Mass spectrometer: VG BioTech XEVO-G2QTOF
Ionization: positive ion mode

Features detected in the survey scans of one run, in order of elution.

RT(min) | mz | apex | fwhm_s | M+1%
12.86 | 117.936 | 3.4e2 | 1 | -
12.86 | 165.983 | 3.2e2 | 3 | -
12.86 | 127.456 | 3.0e2 | 1 | -
12.86 | 259.895 | 3.0e2 | 1 | -
12.86 | 158.007 | 2.7e2 | 2 | -
12.87 | 145.930 | 4.2e2 | 1 | -
12.87 | 258.864 | 3.1e2 | 2 | -
12.87 | 178.994 | 3.4e2 | 1 | -
12.87 | 114.969 | 3.7e2 | 2 | -
12.87 | 183.966 | 2.8e2 | 1 | -
12.87 | 168.000 | 3.5e2 | 2 | -
12.88 | 287.897 | 2.7e2 | 1 | -
12.88 | 186.980 | 4.0e2 | 1 | -
12.88 | 294.861 | 3.3e2 | 2 | -
12.88 | 217.987 | 4.9e2 | 0 | -
12.88 | 186.984 | 4.1e2 | 1 | -
12.88 | 271.892 | 3.4e2 | 2 | -
12.89 | 131.930 | 4.9e2 | 2 | -
12.89 | 153.012 | 4.4e2 | 1 | -
12.89 | 160.966 | 2.7e2 | 1 | -
12.89 | 200.980 | 4.5e2 | 1 | -
12.89 | 146.972 | 3.4e2 | 3 | -
12.89 | 178.990 | 3.2e2 | 2 | -
12.89 | 112.956 | 6.1e2 | 1 | -
12.89 | 529.811 | 4.4e2 | 1 | -
12.89 | 175.951 | 3.1e2 | 1 | -
12.89 | 152.995 | 2.6e2 | 3 | -
12.89 | 320.871 | 2.6e2 | 2 | -
12.89 | 241.883 | 3.4e2 | 1 | -
12.89 | 273.893 | 3.1e2 | 1 | -
12.89 | 197.981 | 4.6e2 | 1 | -
12.89 | 195.998 | 4.3e2 | 1 | -
12.90 | 203.971 | 6.5e2 | 1 | -
12.90 | 176.959 | 5.9e2 | 1 | -
12.90 | 149.956 | 5.0e2 | 3 | -
12.90 | 200.976 | 4.9e2 | 1 | -
12.90 | 138.993 | 3.2e2 | 1 | -
12.90 | 153.982 | 4.3e2 | 2 | -
12.90 | 128.971 | 3.9e2 | 4 | -
12.90 | 160.963 | 2.6e2 | 1 | -
12.90 | 178.989 | 2.8e2 | 1 | -
12.91 | 111.984 | 6.0e2 | 2 | -
12.91 | 148.970 | 3.3e2 | 1 | -
12.91 | 195.995 | 5.9e2 | 2 | -
12.91 | 299.911 | 4.4e2 | 3 | -
12.91 | 276.896 | 3.9e2 | 2 | -
12.91 | 512.822 | 4.6e2 | 2 | -
12.91 | 138.995 | 4.3e2 | 1 | -
12.91 | 145.984 | 4.1e2 | 1 | -
12.91 | 227.984 | 3.0e2 | 1 | -
12.91 | 108.963 | 3.5e2 | 1 | -
12.91 | 270.888 | 3.1e2 | 2 | -
12.92 | 408.785 | 2.6e2 | 3 | -
12.92 | 111.968 | 4.7e2 | 1 | -
12.92 | 125.965 | 2.8e2 | 1 | -
12.92 | 131.971 | 2.7e2 | 1 | -
12.92 | 304.894 | 4.4e2 | 1 | -
12.92 | 127.459 | 4.4e2 | 1 | -
12.92 | 117.935 | 4.1e2 | 3 | -
12.92 | 168.484 | 3.3e2 | 1 | -
12.93 | 148.472 | 5.7e2 | 0 | -
12.93 | 152.994 | 2.9e2 | 2 | -
12.93 | 115.966 | 3.4e2 | 1 | -
12.93 | 246.858 | 2.8e2 | 1 | -
12.93 | 304.890 | 5.5e2 | 4 | -
12.93 | 126.969 | 4.4e2 | 1 | -
12.93 | 130.008 | 2.7e2 | 1 | -
12.94 | 195.992 | 5.7e2 | 1 | -
12.94 | 114.967 | 3.2e2 | 3 | -
12.94 | 300.896 | 4.0e2 | 2 | -
12.94 | 223.988 | 5.6e2 | 2 | -
12.94 | 246.862 | 5.0e2 | 4 | -
12.94 | 125.964 | 3.1e2 | 3 | -
12.94 | 172.957 | 3.1e2 | 2 | -
12.94 | 303.882 | 5.1e2 | 1 | -
12.95 | 259.891 | 3.9e2 | 1 | -
12.95 | 158.005 | 3.9e2 | 0 | -
12.95 | 275.888 | 3.3e2 | 1 | -
12.95 | 195.994 | 6.2e2 | 1 | 14
12.95 | 186.980 | 4.8e2 | 3 | -
12.95 | 241.885 | 3.5e2 | 1 | -
12.95 | 146.974 | 4.7e2 | 3 | -
12.95 | 299.914 | 4.1e2 | 2 | -
12.95 | 184.962 | 2.9e2 | 2 | -
12.95 | 149.960 | 2.8e2 | 1 | -
12.95 | 115.964 | 2.7e2 | 1 | -
12.95 | 206.433 | 4.3e2 | 1 | -
12.95 | 155.992 | 4.2e2 | 0 | -
12.96 | 145.930 | 4.1e2 | 5 | -
12.96 | 167.999 | 2.7e2 | 1 | -
12.96 | 140.994 | 3.6e2 | 3 | -
12.96 | 137.963 | 2.8e2 | 1 | -
12.96 | 131.968 | 3.1e2 | 1 | -
12.96 | 156.990 | 3.1e2 | 2 | -
12.96 | 408.790 | 3.0e2 | 1 | -
12.96 | 127.459 | 2.8e2 | 2 | -
12.96 | 246.864 | 5.5e2 | 1 | -
12.96 | 170.471 | 3.9e2 | 3 | -
12.97 | 143.959 | 5.2e2 | 5 | -
12.97 | 148.471 | 5.0e2 | 1 | -
12.97 | 303.892 | 2.8e2 | 1 | -
12.97 | 303.883 | 4.6e2 | 1 | -
12.97 | 114.965 | 3.2e2 | 1 | -
12.97 | 112.519 | 2.9e2 | 1 | -
12.98 | 275.891 | 4.6e2 | 2 | -
12.98 | 408.784 | 3.3e2 | 1 | -
12.98 | 176.972 | 4.3e2 | 1 | -
12.98 | 178.991 | 3.0e2 | 2 | -
12.98 | 172.959 | 2.7e2 | 1 | -
12.98 | 145.928 | 4.8e2 | 1 | -
12.98 | 160.964 | 2.8e2 | 1 | -
12.99 | 156.987 | 2.6e2 | 1 | -
12.99 | 236.937 | 2.6e2 | 2 | -
12.99 | 223.985 | 3.2e2 | 1 | -
13.00 | 303.886 | 4.4e2 | 1 | -
13.00 | 180.993 | 4.1e2 | 1 | -
13.00 | 246.863 | 4.3e2 | 3 | -
13.00 | 142.961 | 5.8e2 | 1 | -
13.00 | 139.986 | 3.4e2 | 1 | -
13.00 | 155.992 | 3.5e2 | 1 | -
13.01 | 109.022 | 5.8e2 | 2 | -
13.01 | 142.958 | 5.6e2 | 1 | -
13.01 | 512.825 | 3.5e2 | 2 | -
13.01 | 111.985 | 5.2e2 | 1 | -
13.01 | 111.968 | 4.3e2 | 2 | -
13.01 | 304.892 | 3.3e2 | 2 | -
13.01 | 108.962 | 3.0e2 | 1 | -
13.01 | 223.990 | 3.0e2 | 1 | -
13.01 | 111.519 | 2.7e2 | 2 | -
13.01 | 184.962 | 3.3e2 | 1 | -
13.02 | 180.990 | 3.9e2 | 1 | -
13.02 | 149.988 | 2.8e2 | 1 | -
13.03 | 114.967 | 3.4e2 | 2 | -
13.03 | 259.896 | 3.0e2 | 0 | -
13.03 | 186.985 | 4.0e2 | 0 | -
13.04 | 145.929 | 5.3e2 | 3 | -
13.04 | 137.965 | 3.0e2 | 3 | -
13.04 | 182.961 | 5.8e2 | 4 | -
13.04 | 176.974 | 2.7e2 | 1 | -
13.04 | 114.972 | 3.3e2 | 1 | -
13.05 | 183.989 | 4.8e2 | 3 | -
13.05 | 112.956 | 2.6e2 | 2 | -
13.05 | 137.987 | 3.6e2 | 6 | 18
13.06 | 287.886 | 5.1e2 | 2 | -
13.07 | 143.960 | 4.3e2 | 2 | -
13.07 | 176.971 | 3.8e2 | 1 | -
13.07 | 137.985 | 3.1e2 | 1 | -
13.07 | 200.997 | 3.1e2 | 1 | -
13.07 | 195.991 | 2.8e2 | 1 | -
13.07 | 287.897 | 2.6e2 | 1 | -
13.08 | 114.971 | 2.9e2 | 1 | -
13.08 | 199.988 | 5.8e2 | 3 | -
13.09 | 287.887 | 3.6e2 | 1 | -
13.09 | 142.964 | 5.9e2 | 1 | -
13.10 | 158.003 | 5.5e2 | 3 | -
13.10 | 114.970 | 2.6e2 | 1 | -
13.10 | 139.964 | 5.2e2 | 5 | -
13.10 | 287.891 | 4.0e2 | 1 | -
13.11 | 182.963 | 5.8e2 | 1 | -
13.11 | 193.932 | 3.9e2 | 1 | -
13.12 | 112.021 | 2.8e2 | 1 | -
13.12 | 201.005 | 2.6e2 | 1 | -
13.12 | 182.959 | 4.3e2 | 0 | -
13.13 | 128.951 | 6.5e2 | 5 | -
13.13 | 184.988 | 4.7e2 | 2 | -
13.13 | 287.887 | 3.7e2 | 2 | -
13.14 | 199.990 | 3.5e2 | 0 | -
13.15 | 176.971 | 3.0e2 | 3 | -
13.16 | 176.974 | 3.6e2 | 1 | -
13.16 | 304.891 | 2.7e2 | 1 | -
13.16 | 199.989 | 3.7e2 | 1 | -
13.16 | 143.959 | 4.0e2 | 3 | -
13.16 | 126.973 | 3.5e2 | 1 | -
13.17 | 236.942 | 3.7e2 | 1 | -
13.17 | 109.021 | 3.3e2 | 0 | -
13.17 | 171.997 | 2.9e2 | 1 | -
13.17 | 258.887 | 3.9e2 | 1 | -
13.17 | 200.995 | 2.9e2 | 2 | -
13.18 | 145.931 | 3.3e2 | 1 | -
13.18 | 258.884 | 2.9e2 | 1 | -
13.18 | 195.993 | 2.9e2 | 1 | -
13.19 | 142.961 | 5.4e2 | 2 | -
13.20 | 112.020 | 2.7e2 | 1 | -
13.20 | 184.985 | 2.8e2 | 1 | -
13.20 | 111.969 | 2.6e2 | 1 | -
13.20 | 182.962 | 5.5e2 | 2 | -
13.20 | 171.994 | 2.9e2 | 2 | -
13.21 | 158.002 | 4.4e2 | 2 | -
13.22 | 176.972 | 3.2e2 | 1 | -
13.22 | 156.969 | 4.2e2 | 1 | -
13.22 | 126.973 | 2.9e2 | 2 | -
13.22 | 154.967 | 3.6e2 | 3 | -
13.22 | 171.992 | 2.7e2 | 2 | -
13.23 | 145.927 | 4.1e2 | 1 | -
13.23 | 258.885 | 4.1e2 | 1 | -
13.23 | 182.960 | 4.4e2 | 1 | -
13.24 | 158.005 | 3.7e2 | 2 | -
13.24 | 111.521 | 2.7e2 | 1 | -
13.24 | 182.963 | 4.5e2 | 2 | -
13.25 | 184.985 | 3.8e2 | 2 | -
13.25 | 156.963 | 3.0e2 | 1 | -
13.26 | 154.993 | 4.9e2 | 2 | -
13.26 | 112.022 | 2.8e2 | 2 | -
13.29 | 118.943 | 2.8e2 | 2 | -
13.30 | 154.990 | 3.0e2 | 2 | -
13.30 | 158.004 | 4.1e2 | 3 | 7
13.31 | 145.931 | 2.8e2 | 4 | -
13.31 | 193.929 | 3.2e2 | 2 | -
13.31 | 184.986 | 4.0e2 | 2 | -
13.32 | 139.964 | 4.6e2 | 2 | -
13.32 | 258.887 | 3.2e2 | 3 | -
13.32 | 117.935 | 2.7e2 | 1 | -
13.33 | 176.974 | 2.7e2 | 2 | -
13.34 | 118.941 | 2.8e2 | 2 | -
13.34 | 142.961 | 5.8e2 | 2 | -
13.35 | 176.970 | 3.0e2 | 1 | -
13.36 | 111.018 | 2.8e2 | 1 | -
13.37 | 128.951 | 4.7e2 | 5 | -
13.38 | 142.959 | 5.8e2 | 0 | -
13.39 | 158.001 | 4.3e2 | 1 | -
13.41 | 118.943 | 4.2e2 | 3 | -
13.41 | 176.973 | 3.6e2 | 1 | -
13.41 | 142.961 | 4.4e2 | 4 | -
13.43 | 154.967 | 3.4e2 | 3 | -
13.44 | 156.966 | 2.8e2 | 1 | -
13.44 | 143.956 | 3.8e2 | 1 | -
13.46 | 142.964 | 4.0e2 | 1 | -
13.46 | 182.963 | 3.7e2 | 1 | -
13.47 | 117.935 | 3.7e2 | 4 | -
13.47 | 111.019 | 3.8e2 | 1 | -
13.47 | 110.020 | 3.2e2 | 1 | -
13.47 | 154.969 | 2.7e2 | 1 | -
13.47 | 163.941 | 3.4e2 | 1 | -
13.48 | 145.931 | 3.7e2 | 2 | -
13.48 | 139.963 | 3.8e2 | 3 | -
13.49 | 111.022 | 2.8e2 | 2 | -
13.49 | 143.959 | 5.3e2 | 5 | -
13.49 | 145.929 | 3.1e2 | 1 | -
13.50 | 184.990 | 3.1e2 | 1 | -
13.50 | 176.972 | 2.8e2 | 2 | -
13.50 | 158.003 | 3.3e2 | 2 | -
13.51 | 156.968 | 2.8e2 | 1 | -
13.51 | 142.959 | 2.9e2 | 1 | -
13.52 | 128.951 | 4.7e2 | 4 | -
13.53 | 154.967 | 3.2e2 | 0 | -
13.53 | 110.021 | 3.0e2 | 1 | -
13.54 | 182.961 | 2.9e2 | 2 | -
13.54 | 117.935 | 3.3e2 | 2 | -
13.55 | 145.933 | 3.5e2 | 2 | -
13.56 | 139.963 | 3.0e2 | 2 | -
13.56 | 158.003 | 2.9e2 | 1 | -
13.56 | 143.961 | 4.1e2 | 1 | -
13.57 | 142.962 | 3.6e2 | 1 | -
13.58 | 182.962 | 3.1e2 | 1 | -
13.58 | 139.965 | 2.8e2 | 3 | -
13.59 | 184.985 | 3.3e2 | 1 | -
13.60 | 135.946 | 6.3e2 | 3 | -
13.61 | 118.943 | 5.9e2 | 5 | -
13.61 | 154.968 | 2.7e2 | 1 | -
13.61 | 163.943 | 3.6e2 | 2 | -
13.62 | 145.930 | 3.5e2 | 1 | -
13.63 | 158.005 | 2.6e2 | 1 | -
13.64 | 142.960 | 2.8e2 | 2 | -
13.64 | 143.960 | 5.1e2 | 9 | -
13.66 | 139.963 | 3.0e2 | 1 | -
13.68 | 184.983 | 2.8e2 | 1 | -
13.68 | 163.940 | 4.0e2 | 1 | -
13.69 | 135.948 | 5.4e2 | 1 | -
13.69 | 139.962 | 2.9e2 | 0 | -
13.71 | 128.952 | 3.4e2 | 1 | -
13.71 | 184.986 | 3.1e2 | 1 | -
13.72 | 182.963 | 2.8e2 | 1 | -
13.72 | 117.935 | 3.4e2 | 1 | -
13.74 | 182.988 | 3.9e2 | 1 | -
13.74 | 176.971 | 3.5e2 | 1 | -
13.75 | 186.955 | 5.2e2 | 1 | -
13.77 | 184.987 | 2.8e2 | 2 | -
13.77 | 145.931 | 3.2e2 | 4 | -
13.77 | 163.942 | 2.7e2 | 1 | -
13.78 | 182.986 | 5.5e2 | 1 | -
13.79 | 130.967 | 3.8e2 | 1 | -
13.80 | 130.967 | 4.5e2 | 1 | -
13.80 | 182.966 | 2.8e2 | 1 | -
13.82 | 139.964 | 2.8e2 | 3 | -
13.83 | 145.930 | 2.8e2 | 2 | -
13.85 | 182.988 | 3.2e2 | 3 | -
13.86 | 182.968 | 2.6e2 | 1 | -
13.88 | 176.972 | 3.5e2 | 1 | -
13.88 | 117.934 | 2.9e2 | 1 | -
13.89 | 182.985 | 3.4e2 | 1 | -
13.90 | 142.961 | 2.8e2 | 2 | -
13.90 | 128.951 | 3.1e2 | 2 | -
13.91 | 163.940 | 4.2e2 | 1 | -
13.91 | 182.984 | 3.5e2 | 2 | -
13.91 | 184.985 | 2.7e2 | 1 | -
13.92 | 135.946 | 6.2e2 | 5 | -
13.92 | 146.937 | 2.7e2 | 1 | -
13.94 | 176.973 | 3.6e2 | 4 | -
13.95 | 128.950 | 3.1e2 | 1 | 14
13.98 | 128.952 | 3.7e2 | 2 | -
13.99 | 186.958 | 4.8e2 | 1 | -
14.00 | 145.930 | 3.5e2 | 1 | -
14.00 | 143.957 | 3.0e2 | 1 | -
14.00 | 182.963 | 2.8e2 | 1 | -
14.01 | 128.950 | 3.1e2 | 2 | -
14.03 | 176.971 | 3.7e2 | 1 | -
14.04 | 146.937 | 3.5e2 | 1 | -
14.04 | 146.940 | 2.8e2 | 1 | -
14.05 | 128.949 | 3.6e2 | 1 | -
14.05 | 145.931 | 3.3e2 | 2 | -
14.05 | 118.942 | 5.0e2 | 2 | -
14.05 | 176.973 | 4.0e2 | 2 | -
14.07 | 139.963 | 2.7e2 | 1 | -
14.08 | 130.966 | 3.9e2 | 3 | -
14.08 | 176.970 | 3.1e2 | 2 | -
14.09 | 145.930 | 4.9e2 | 1 | -
14.09 | 182.982 | 2.8e2 | 1 | -
14.10 | 186.957 | 6.5e2 | 4 | -
14.11 | 130.966 | 5.0e2 | 4 | -
14.12 | 176.976 | 2.9e2 | 2 | -
14.12 | 118.943 | 5.0e2 | 1 | -
14.14 | 176.972 | 2.8e2 | 3 | -
14.16 | 176.971 | 3.2e2 | 1 | -
14.16 | 143.958 | 3.1e2 | 2 | -
14.17 | 163.940 | 4.4e2 | 6 | -
14.17 | 130.963 | 2.7e2 | 1 | -
14.19 | 117.935 | 3.0e2 | 2 | -
14.19 | 176.972 | 2.7e2 | 1 | -
14.20 | 113.964 | 4.4e2 | 3 | -
14.20 | 186.958 | 6.5e2 | 2 | -
14.21 | 159.973 | 6.1e2 | 1 | -
14.21 | 135.949 | 4.2e2 | 0 | -
14.21 | 176.974 | 3.7e2 | 3 | -
14.21 | 145.932 | 2.6e2 | 1 | -
14.21 | 118.942 | 3.2e2 | 1 | -
14.23 | 143.959 | 4.8e2 | 1 | -
14.24 | 163.938 | 3.7e2 | 1 | -
14.24 | 158.002 | 2.7e2 | 0 | -
14.25 | 113.966 | 2.8e2 | 1 | -
14.26 | 118.943 | 3.3e2 | 2 | -
14.27 | 145.930 | 3.2e2 | 3 | -
14.28 | 128.950 | 3.4e2 | 4 | -
14.28 | 176.972 | 3.9e2 | 2 | -
14.32 | 145.930 | 3.2e2 | 2 | -
14.33 | 135.946 | 6.4e2 | 7 | -
14.33 | 159.972 | 4.7e2 | 1 | 9
14.34 | 130.966 | 4.4e2 | 2 | -
14.35 | 163.941 | 5.7e2 | 2 | -
14.35 | 117.936 | 3.5e2 | 1 | -
14.36 | 145.930 | 4.8e2 | 1 | -
14.37 | 176.973 | 3.5e2 | 2 | -
14.38 | 113.964 | 3.9e2 | 4 | -
14.40 | 159.967 | 4.7e2 | 3 | -
14.41 | 186.954 | 4.6e2 | 1 | -
14.41 | 117.935 | 3.4e2 | 2 | -
14.43 | 143.959 | 4.6e2 | 2 | -
14.44 | 143.961 | 3.8e2 | 1 | -
14.47 | 143.961 | 3.2e2 | 1 | -
14.48 | 182.984 | 2.7e2 | 1 | -
14.48 | 135.942 | 3.1e2 | 1 | -
14.48 | 176.975 | 2.8e2 | 2 | -
14.50 | 145.929 | 3.0e2 | 1 | -
14.51 | 139.963 | 2.7e2 | 1 | -
14.52 | 128.953 | 4.3e2 | 1 | -
14.52 | 143.959 | 4.6e2 | 1 | -
14.53 | 117.938 | 2.6e2 | 1 | -
14.53 | 128.951 | 3.7e2 | 2 | -
14.53 | 113.964 | 4.1e2 | 3 | -
14.55 | 145.929 | 3.0e2 | 3 | -
14.56 | 176.974 | 3.7e2 | 1 | -
14.57 | 128.951 | 3.9e2 | 1 | -
14.58 | 135.946 | 4.6e2 | 4 | -
14.59 | 117.936 | 2.8e2 | 1 | -
14.59 | 128.951 | 4.2e2 | 1 | -
14.59 | 186.959 | 5.8e2 | 1 | -
14.60 | 143.959 | 4.4e2 | 1 | -
14.61 | 158.004 | 2.8e2 | 1 | -
14.62 | 163.940 | 3.3e2 | 4 | -
14.62 | 182.984 | 2.7e2 | 3 | -
14.62 | 113.962 | 4.0e2 | 1 | -
14.63 | 143.959 | 4.1e2 | 1 | -
14.64 | 118.941 | 2.7e2 | 0 | -
14.64 | 130.967 | 4.4e2 | 5 | -
14.65 | 158.002 | 2.7e2 | 1 | -
14.65 | 176.972 | 4.2e2 | 1 | -
14.65 | 113.964 | 4.2e2 | 4 | -
14.66 | 128.950 | 3.5e2 | 1 | -
14.67 | 176.974 | 2.7e2 | 2 | -
14.69 | 163.939 | 3.1e2 | 1 | -
14.69 | 182.984 | 3.0e2 | 1 | -
14.69 | 145.928 | 3.9e2 | 1 | -
14.70 | 156.968 | 2.6e2 | 1 | -
14.71 | 182.986 | 4.2e2 | 1 | -
14.72 | 145.931 | 3.2e2 | 2 | -
14.74 | 163.940 | 3.1e2 | 3 | -
14.74 | 128.949 | 3.0e2 | 1 | -
14.74 | 159.968 | 6.2e2 | 4 | -
14.74 | 135.945 | 4.0e2 | 6 | -
14.77 | 182.985 | 3.0e2 | 2 | -
14.77 | 143.958 | 4.8e2 | 1 | -
